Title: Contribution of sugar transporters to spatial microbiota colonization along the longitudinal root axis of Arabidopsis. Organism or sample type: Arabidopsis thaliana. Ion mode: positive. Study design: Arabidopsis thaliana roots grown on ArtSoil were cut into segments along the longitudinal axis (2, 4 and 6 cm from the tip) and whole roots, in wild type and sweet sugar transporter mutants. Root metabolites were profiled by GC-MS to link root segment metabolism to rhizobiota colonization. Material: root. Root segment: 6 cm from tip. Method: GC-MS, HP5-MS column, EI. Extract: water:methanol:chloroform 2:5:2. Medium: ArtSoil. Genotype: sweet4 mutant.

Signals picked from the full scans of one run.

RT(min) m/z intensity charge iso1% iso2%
5.14 163.0 2.6e4 1 16 12
5.15 176.1 7.1e4 1 17 13
5.15 146.1 5.5e4 - - -
5.16 171.1 4.4e5 1 18 8
5.16 186.1 2.8e4 1 19 9
5.16 155.0 1.7e4 - - -
5.16 64.0 1.6e4 - - -
5.16 151.0 2.2e5 1 15 8
5.16 131.0 4.9e4 - - -
5.16 258.0 4.7e4 1 18 10
5.16 204.1 4.6e4 1 19 9
5.16 66.0 3.7e4 - - -
5.16 192.0 1.7e4 1 21 8
5.16 162.0 1.4e4 - - -
5.16 94.5 1.3e4 - - -
5.16 133.0 1.3e4 - - -
5.16 166.0 1.3e4 1 15 7
5.16 138.0 1.2e4 - - -
5.28 117.0 1.6e4 - - -
5.28 133.0 1.4e4 - - -
5.28 191.0 2.5e4 1 20 9
5.35 143.0 3.3e4 - - -
5.35 120.0 2.0e4 - - -
5.35 184.0 2.6e5 1 11 5
5.35 214.0 1.2e5 1 12 -
5.35 229.1 4.7e4 1 16 -
5.35 103.0 4.6e4 - - -
5.35 140.0 2.4e4 1 7 -
5.38 73.1 5.4e5 1 10 21
5.38 200.1 4.3e5 1 13 4
5.38 108.0 6.1e4 1 10 -
5.38 89.0 5.9e4 - - -
5.38 88.1 4.3e4 - - -
5.38 199.0 3.9e4 - - -
5.38 80.0 3.6e4 - - -
5.38 81.0 2.3e4 - - -
5.38 157.0 1.8e4 1 8 -
5.38 119.1 1.8e4 - - -
5.38 104.0 1.5e4 - - -
5.38 177.1 1.4e4 1 14 8
